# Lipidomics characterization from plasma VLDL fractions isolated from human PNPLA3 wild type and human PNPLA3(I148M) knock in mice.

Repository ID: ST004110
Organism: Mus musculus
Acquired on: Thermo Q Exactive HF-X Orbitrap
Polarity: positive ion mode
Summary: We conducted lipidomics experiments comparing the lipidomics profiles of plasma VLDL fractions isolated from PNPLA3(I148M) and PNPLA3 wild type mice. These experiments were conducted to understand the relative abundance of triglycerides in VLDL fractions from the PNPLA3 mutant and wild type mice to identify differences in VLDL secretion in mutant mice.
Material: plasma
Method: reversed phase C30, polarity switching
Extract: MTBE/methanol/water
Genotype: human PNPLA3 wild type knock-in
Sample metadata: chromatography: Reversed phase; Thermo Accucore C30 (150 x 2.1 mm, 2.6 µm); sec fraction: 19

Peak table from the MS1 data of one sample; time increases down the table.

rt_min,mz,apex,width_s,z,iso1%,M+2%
12.38,723.7085,4.3e5,12,-,-,-
12.38,710.5186,3.8e5,73,-,-,-
12.38,819.5538,3.4e5,38,-,-,-
12.38,801.7279,3.2e5,66,-,-,-
12.38,226.9514,2.6e5,158,-,-,-
12.38,388.2539,2.6e5,151,-,-,-
12.39,577.5123,7.3e5,234,-,-,-
12.39,722.5279,6.9e5,30,-,-,-
12.39,750.7227,4.3e5,55,-,-,-
12.39,670.6239,3.3e5,46,-,-,-
12.39,1343.9314,2.9e5,22,-,-,-
12.39,229.1991,2.8e5,163,-,-,-
12.39,302.3051,2.7e5,12,-,-,-
12.39,690.6463,2.6e5,107,-,-,-
12.39,339.1774,2.6e5,25,-,-,-
12.41,725.5198,7.6e5,48,-,-,-
12.41,753.7192,7.4e5,75,-,-,-
12.41,1021.8517,5.2e5,19,-,-,-
12.41,668.6664,3.7e5,35,-,-,-
12.41,608.3939,3.4e5,80,-,-,-
12.41,263.1250,3.4e5,217,-,-,-
12.41,255.0853,3.1e5,15,-,-,-
12.41,799.7227,2.9e5,74,-,-,-
12.41,626.5552,2.8e5,6,-,-,-
12.41,541.4508,2.8e5,25,-,-,-
12.41,254.1244,2.7e5,165,-,-,-
12.41,270.2428,2.7e5,5,-,-,-
12.41,201.8943,2.4e5,8,-,-,-
12.41,276.1066,2.4e5,5,-,-,-
12.42,681.5774,9.3e5,8,-,-,-
12.42,755.5564,8.2e5,7,-,-,-
12.42,662.5006,5.8e5,12,-,-,-
12.42,360.3234,5.1e5,7,-,-,-
12.42,605.5434,4.9e5,16,-,-,-
12.42,557.5334,4.4e5,15,-,-,-
12.42,705.5262,3.8e5,10,-,-,-
12.42,384.3470,3.2e5,16,-,-,-
12.42,350.2664,3.1e5,15,-,-,-
12.42,201.6436,3.0e5,12,-,-,-
12.42,716.6675,2.8e5,38,-,-,-
12.42,387.3450,2.7e5,108,-,-,-
12.44,475.4622,7.5e5,29,-,-,-
12.44,443.3342,4.1e5,86,-,-,-
12.44,279.1062,4.0e5,18,-,-,-
12.44,228.2322,2.9e5,20,-,-,-
12.44,606.5672,2.7e5,7,-,-,-
12.44,287.1465,2.4e5,5,-,-,-
12.45,607.3913,1.0e6,61,-,-,-
12.45,771.6946,6.1e5,28,-,-,-
12.45,279.2178,5.8e5,263,-,-,-
12.45,224.8658,5.1e5,11,-,-,-
12.45,409.3129,4.9e5,14,-,-,-
12.45,299.1826,4.9e5,12,-,-,-
12.45,565.5322,4.8e5,15,-,-,-
12.45,593.5634,4.4e5,19,-,-,-
12.45,596.5258,4.1e5,14,-,-,-
12.45,661.6608,4.0e5,29,-,-,-
12.45,281.1219,4.0e5,17,-,-,-
12.45,517.2561,3.9e5,18,-,-,-
12.45,563.5125,3.5e5,9,-,-,-
12.45,677.5827,3.4e5,9,-,-,-
12.45,717.6137,3.3e5,31,-,-,-
12.45,230.1238,3.2e5,53,-,-,-
12.45,210.1793,2.9e5,11,-,-,-
12.45,664.6092,2.8e5,25,-,-,-
12.45,645.6301,2.7e5,5,-,-,-
12.45,243.1451,2.7e5,121,-,-,-
12.45,716.5210,2.7e5,6,-,-,-
12.45,393.4221,2.7e5,7,-,-,-
12.45,562.5409,2.5e5,82,-,-,-
12.47,211.1174,9.2e5,70,-,-,-
12.47,709.6915,8.1e5,46,1,40,-
12.47,704.5233,8.0e5,13,-,-,-
12.47,556.5301,7.6e5,13,-,-,-
12.47,395.3508,7.4e5,12,-,-,-
12.47,625.5518,7.3e5,10,-,-,-
12.47,682.5817,6.2e5,6,-,-,-
12.47,720.6359,6.1e5,8,-,-,-
12.47,999.8700,5.8e5,50,-,-,-
12.47,269.0645,5.5e5,8,-,-,-
12.47,546.4883,5.0e5,12,-,-,-
12.47,1342.9269,4.7e5,13,-,-,-
12.47,800.5882,4.0e5,10,-,-,-
12.47,955.7581,4.0e5,5,-,-,-
12.47,839.7924,3.7e5,33,-,-,-
12.47,392.3134,3.6e5,15,-,-,-
12.47,415.2109,3.6e5,17,-,-,-
12.47,388.8000,3.5e5,6,-,-,-
12.47,268.1021,3.5e5,9,-,-,-
12.47,738.2859,3.4e5,5,-,-,-
12.47,568.5674,3.3e5,39,-,-,-
12.47,241.2021,3.1e5,67,-,-,-
12.47,623.5548,3.0e5,53,-,-,-
12.47,754.6189,2.8e5,18,-,-,-
12.47,640.5857,2.7e5,10,-,-,-
12.47,735.5197,2.7e5,34,-,-,-
12.48,384.3258,8.4e5,154,-,-,-
12.48,251.1114,6.7e5,12,-,-,-
12.48,691.5984,6.5e5,11,-,-,-
12.48,353.1543,5.9e5,8,-,-,-
12.48,331.1124,4.2e5,10,-,-,-
12.48,283.0801,4.1e5,14,-,-,-
12.48,275.1231,3.8e5,15,-,-,-
12.48,547.5202,3.5e5,16,-,-,-
12.48,241.1658,3.4e5,229,-,-,-
12.48,381.1494,3.1e5,9,-,-,-
12.48,535.4833,3.1e5,17,-,-,-
12.48,522.4885,2.5e5,10,-,-,-
12.48,265.0034,2.3e5,20,-,-,-
12.49,303.1174,8.1e5,60,-,-,-
12.49,224.8687,5.3e5,18,-,-,-
12.49,339.1387,5.0e5,10,-,-,-
12.49,237.0958,4.3e5,18,-,-,-
12.49,491.4937,4.3e5,23,-,-,-
12.49,517.5093,4.1e5,25,-,-,-
12.49,749.7244,3.6e5,33,-,-,-
12.49,562.5752,3.5e5,33,-,-,-
12.49,325.1615,3.2e5,17,-,-,-
12.49,244.1655,3.0e5,9,-,-,-
12.49,277.1406,2.7e5,6,-,-,-
12.49,469.3930,2.7e5,18,-,-,-
12.51,738.5854,7.9e5,8,-,-,-
12.51,700.6383,6.4e5,62,-,-,-
12.51,610.1843,5.9e5,12,-,-,-
12.51,519.4890,5.2e5,33,-,-,-
12.51,814.7146,4.8e5,24,1,70,-
12.51,253.2021,4.4e5,7,-,-,-
12.51,756.6807,4.1e5,5,1,69,-
12.51,227.1754,3.5e5,182,-,-,-
12.51,551.2403,3.4e5,7,-,-,-
12.51,708.6458,3.1e5,11,-,-,-
12.51,706.5379,3.0e5,11,-,-,-
12.51,424.4509,2.9e5,17,-,-,-
12.51,270.2424,2.7e5,7,-,-,-
12.52,739.5897,7.7e5,5,-,-,-
12.52,1480.2020,5.6e5,6,1,112,-
12.52,611.1857,4.5e5,6,-,-,-
12.52,551.5422,3.9e5,41,-,-,-
12.52,285.1670,3.1e5,23,-,-,-
12.52,686.6629,2.9e5,4,-,-,-
12.52,363.3102,2.6e5,45,-,-,-
12.54,733.5074,1.1e6,19,1,50,-
12.54,346.3329,9.9e5,5,-,-,-
12.54,595.5231,8.2e5,42,-,-,-
12.54,736.5069,8.1e5,95,-,-,-
12.54,761.6881,6.5e5,6,-,-,-
12.54,666.4636,6.1e5,55,-,-,-
12.54,780.5126,4.7e5,4,-,-,-
12.54,736.5424,4.2e5,32,-,-,-
12.54,299.2579,4.1e5,6,-,-,-
12.54,585.4768,3.6e5,17,-,-,-
12.54,785.6872,3.5e5,10,-,-,-
12.54,559.5566,3.1e5,17,-,-,-
12.54,664.6426,2.9e5,10,-,-,-
12.54,319.1724,2.9e5,38,-,-,-
12.54,1022.8559,2.8e5,9,-,-,-
12.54,310.2350,2.7e5,34,-,-,-
12.54,679.6703,2.7e5,7,-,-,-
12.54,443.1830,2.7e5,54,-,-,-
12.55,699.6403,8.8e5,22,-,-,-
12.55,786.6837,6.0e5,12,-,-,-
12.55,741.5533,5.8e5,6,-,-,-
12.55,466.4049,5.1e5,17,-,-,-
12.55,778.5551,4.8e5,47,-,-,-
12.55,875.7556,3.9e5,23,-,-,-
12.55,461.4466,3.5e5,138,-,-,-
12.55,637.6245,3.4e5,41,-,-,-
12.55,231.1450,3.3e5,105,-,-,-
12.55,507.4709,3.0e5,26,-,-,-
12.55,763.5360,2.7e5,5,-,-,-
12.57,786.5256,6.1e5,8,-,-,-
12.57,725.6878,5.3e5,17,1,57,-
12.57,722.6240,3.2e5,18,-,-,-
12.57,476.4659,2.4e5,44,-,-,-
12.58,739.5984,9.3e5,9,1,62,-
12.58,338.1078,2.5e5,42,-,-,-
12.58,229.1546,2.3e5,50,-,-,-
12.59,760.6695,6.2e5,24,-,-,-
12.59,759.5243,3.7e5,19,-,-,-
12.59,283.2244,2.4e5,42,-,-,-
12.61,665.5992,6.1e5,9,-,-,-
12.63,330.0312,2.9e5,39,-,-,-
12.63,243.1564,2.4e5,52,-,-,-
12.67,344.1759,2.7e5,41,-,-,-
12.67,325.1614,2.7e5,40,-,-,-
12.70,666.6029,3.3e5,9,-,-,-
12.70,443.3343,3.3e5,46,-,-,-
12.70,601.4720,2.5e5,11,-,-,-
12.70,791.5544,2.3e5,14,-,-,-
12.71,819.5543,3.8e5,39,1,54,-
12.71,275.1232,2.3e5,14,-,-,-
12.73,329.1933,2.5e5,20,-,-,-
12.74,786.5807,3.1e5,6,-,-,-
12.74,790.5389,2.7e5,7,-,-,-
12.76,834.5748,2.7e5,23,-,-,-
12.77,562.5406,3.1e5,45,-,-,-
12.77,764.5385,2.3e5,12,-,-,-
12.79,792.5431,5.6e5,53,-,-,-
12.82,453.3252,2.2e5,27,-,-,-
12.85,665.5990,6.2e5,4,-,-,-
